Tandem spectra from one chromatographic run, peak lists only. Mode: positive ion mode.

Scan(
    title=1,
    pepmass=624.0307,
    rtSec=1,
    peaks={393.970: 3, 455.985: 2, 475.991: 2, 477.988: 5, 540.004: 11, 541.007: 2, 558.013: 4, 622.028: 100, 624.030: 2}
)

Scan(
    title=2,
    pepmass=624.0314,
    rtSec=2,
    peaks={393.969: 3, 455.986: 2, 475.993: 3, 477.988: 5, 540.004: 12, 558.015: 4, 622.028: 100, 624.032: 3}
)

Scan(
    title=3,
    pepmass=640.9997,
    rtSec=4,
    peaks={347.852: 22, 358.918: 23, 363.013: 23, 371.092: 27, 379.021: 29, 395.987: 27, 407.837: 36, 507.361: 24, 540.011: 31, 561.994: 33, 582.002: 23, 602.020: 100, 603.019: 39, 641.005: 24}
)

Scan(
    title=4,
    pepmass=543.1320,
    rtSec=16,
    peaks={122.926: 80, 124.921: 22, 196.881: 9, 206.886: 100, 208.881: 43, 209.006: 7, 212.851: 90, 214.850: 18, 223.026: 7, 250.810: 13, 261.927: 37, 290.847: 27, 386.734: 8, 543.130: 23}
)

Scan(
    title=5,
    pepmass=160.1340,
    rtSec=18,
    peaks={100.036: 6, 101.060: 52, 102.061: 7, 114.089: 8, 117.061: 7, 120.080: 6, 132.044: 6, 142.125: 6, 143.062: 6, 144.135: 7, 145.896: 7, 156.048: 6, 158.122: 8, 160.133: 100}
)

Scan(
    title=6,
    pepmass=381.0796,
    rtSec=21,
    peaks={144.061: 10, 157.097: 9, 166.087: 9, 180.937: 9, 196.876: 9, 203.762: 9, 212.850: 100, 212.956: 13, 214.851: 32, 225.994: 10, 249.134: 10, 250.909: 9, 252.020: 9, 261.932: 11}
)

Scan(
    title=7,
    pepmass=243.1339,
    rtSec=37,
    peaks={100.075: 85, 110.024: 53, 110.069: 49, 126.064: 52, 138.065: 67, 141.102: 67, 142.051: 51, 151.086: 48, 178.096: 48, 196.108: 52, 206.092: 95, 224.100: 53, 241.154: 66, 243.138: 100}
)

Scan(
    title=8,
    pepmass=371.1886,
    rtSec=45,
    peaks={120.080: 6, 130.084: 5, 144.102: 6, 146.093: 7, 166.088: 7, 194.096: 5, 200.101: 9, 212.106: 6, 225.118: 5, 226.106: 9, 268.130: 5, 353.178: 11, 369.171: 5, 371.190: 100}
)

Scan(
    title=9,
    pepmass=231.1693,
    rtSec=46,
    peaks={138.094: 11, 154.064: 6, 166.122: 6, 172.077: 13, 173.080: 6, 184.131: 16, 186.091: 6, 186.148: 8, 200.070: 43, 201.075: 9, 214.084: 13, 215.058: 7, 215.093: 100, 216.097: 14}
)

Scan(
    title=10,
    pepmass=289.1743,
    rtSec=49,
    peaks={100.077: 22, 101.059: 24, 128.071: 11, 178.099: 9, 186.098: 10, 189.123: 22, 197.096: 10, 200.106: 13, 214.085: 11, 225.100: 11, 244.099: 10, 271.107: 16, 275.115: 9, 289.174: 100}
)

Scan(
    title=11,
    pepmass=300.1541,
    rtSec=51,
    peaks={108.046: 38, 126.091: 38, 144.101: 40, 151.087: 69, 153.101: 38, 182.092: 38, 187.109: 41, 194.080: 69, 220.105: 59, 222.076: 40, 243.125: 42, 264.133: 75, 282.143: 74, 300.155: 100}
)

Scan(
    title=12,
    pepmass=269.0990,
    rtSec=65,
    peaks={120.081: 67, 134.095: 58, 136.076: 62, 138.051: 47, 150.092: 49, 151.087: 100, 152.071: 73, 164.109: 49, 180.062: 54, 192.100: 49, 205.114: 55, 209.129: 52, 227.069: 49, 251.136: 62}
)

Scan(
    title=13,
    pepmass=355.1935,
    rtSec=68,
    peaks={136.078: 8, 207.110: 10, 208.133: 9, 211.078: 8, 214.115: 9, 222.120: 8, 240.123: 11, 253.130: 8, 255.137: 8, 295.175: 7, 296.145: 7, 337.178: 10, 353.181: 49, 355.195: 100}
)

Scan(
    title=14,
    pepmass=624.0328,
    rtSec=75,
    peaks={393.969: 3, 455.986: 2, 475.992: 3, 477.989: 5, 540.005: 11, 541.007: 2, 558.015: 3, 622.029: 100, 624.030: 2}
)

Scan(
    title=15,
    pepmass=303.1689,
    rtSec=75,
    peaks={105.070: 87, 123.059: 40, 127.005: 54, 145.018: 100, 145.096: 54, 152.069: 41, 156.063: 42, 158.120: 49, 202.086: 59, 255.078: 47, 275.111: 55, 283.068: 76, 301.170: 38, 303.170: 62}
)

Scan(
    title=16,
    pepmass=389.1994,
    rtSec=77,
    peaks={152.069: 31, 156.101: 38, 172.117: 24, 195.073: 24, 198.113: 57, 231.093: 39, 243.133: 27, 244.095: 25, 251.078: 24, 299.168: 63, 300.175: 26, 387.148: 40, 387.192: 31, 389.200: 100}
)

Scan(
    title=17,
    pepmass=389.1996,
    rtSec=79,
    peaks={102.054: 19, 110.070: 23, 132.104: 20, 144.081: 21, 156.100: 25, 163.036: 21, 167.082: 27, 198.111: 19, 231.096: 22, 243.132: 21, 299.169: 62, 387.140: 28, 387.187: 24, 389.199: 100}
)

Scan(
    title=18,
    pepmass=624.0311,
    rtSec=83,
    peaks={393.968: 3, 475.991: 2, 477.986: 4, 540.004: 12, 558.014: 3, 622.029: 100, 624.031: 2}
)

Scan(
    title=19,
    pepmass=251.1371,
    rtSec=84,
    peaks={106.065: 38, 120.080: 38, 121.077: 49, 123.089: 36, 130.063: 29, 136.074: 36, 148.112: 35, 164.071: 33, 187.088: 35, 206.119: 45, 233.126: 35, 234.120: 33, 249.159: 30, 251.137: 100}
)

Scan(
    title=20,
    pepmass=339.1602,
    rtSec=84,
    peaks={110.072: 74, 120.081: 68, 122.061: 55, 136.077: 55, 146.059: 52, 152.070: 67, 176.082: 85, 181.096: 78, 193.097: 85, 221.091: 100, 241.117: 58, 321.153: 65, 337.139: 88, 337.174: 62}
)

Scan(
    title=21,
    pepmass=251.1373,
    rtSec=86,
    peaks={106.065: 62, 110.073: 29, 118.065: 26, 120.082: 54, 121.078: 41, 126.053: 25, 133.073: 62, 152.072: 25, 160.073: 41, 170.097: 30, 193.132: 28, 206.118: 43, 249.161: 26, 251.137: 100}
)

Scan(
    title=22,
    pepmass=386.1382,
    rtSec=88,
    peaks={110.071: 25, 123.045: 21, 129.102: 31, 146.094: 20, 151.022: 31, 152.069: 25, 156.075: 22, 174.113: 22, 188.092: 35, 198.107: 22, 200.075: 21, 299.173: 34, 340.188: 21, 386.138: 100}
)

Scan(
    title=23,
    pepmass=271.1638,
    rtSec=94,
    peaks={93.058: 13, 94.067: 12, 101.059: 11, 120.068: 12, 126.091: 10, 136.075: 20, 138.092: 9, 152.070: 12, 154.086: 16, 166.075: 10, 171.114: 12, 186.091: 18, 227.112: 10, 271.164: 100}
)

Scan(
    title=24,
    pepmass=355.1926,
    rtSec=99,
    peaks={112.077: 13, 129.103: 11, 152.106: 13, 173.084: 15, 192.065: 9, 192.097: 11, 207.119: 9, 207.149: 11, 210.113: 12, 212.101: 10, 254.118: 9, 337.183: 9, 353.173: 16, 355.194: 100}
)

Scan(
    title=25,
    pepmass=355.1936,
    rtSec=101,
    peaks={112.076: 7, 122.063: 6, 140.071: 10, 148.108: 7, 152.106: 6, 163.041: 7, 165.073: 6, 181.100: 6, 207.111: 6, 236.124: 10, 237.127: 7, 338.172: 7, 353.177: 15, 355.195: 100}
)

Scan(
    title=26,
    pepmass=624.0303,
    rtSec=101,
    peaks={393.969: 3, 475.992: 3, 477.987: 5, 540.005: 12, 558.014: 4, 622.029: 100, 624.032: 2}
)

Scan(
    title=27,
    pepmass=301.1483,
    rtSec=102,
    peaks={114.067: 69, 142.089: 27, 144.101: 28, 152.045: 100, 157.136: 22, 166.098: 34, 177.020: 29, 181.094: 31, 184.039: 24, 224.090: 23, 270.151: 23, 275.114: 28, 283.136: 38, 299.169: 48}
)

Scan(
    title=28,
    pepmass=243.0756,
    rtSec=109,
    peaks={168.070: 3, 169.052: 3, 169.074: 9, 170.060: 16, 171.061: 5, 179.060: 5, 180.064: 4, 197.070: 100, 198.073: 13, 199.076: 3, 215.080: 46, 216.081: 7, 225.064: 7, 243.074: 4}
)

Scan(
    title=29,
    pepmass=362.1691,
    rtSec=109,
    peaks={101.059: 18, 120.080: 21, 130.088: 17, 162.061: 26, 200.074: 21, 219.145: 17, 243.109: 17, 244.109: 26, 262.116: 43, 318.174: 16, 319.156: 17, 344.158: 18, 360.188: 22, 362.168: 100}
)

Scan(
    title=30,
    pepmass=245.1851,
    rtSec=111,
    peaks={115.053: 9, 162.054: 23, 169.073: 9, 170.060: 22, 197.070: 100, 198.074: 27, 199.073: 12, 202.017: 10, 214.084: 8, 215.081: 43, 216.083: 11, 220.025: 8, 225.065: 13, 229.105: 9}
)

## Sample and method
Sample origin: Homo sapiens
MS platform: maXis
Preparation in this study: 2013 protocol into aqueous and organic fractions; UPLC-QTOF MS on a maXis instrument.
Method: aqueous extract, maXis
Material: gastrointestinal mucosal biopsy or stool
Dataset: Human dataset
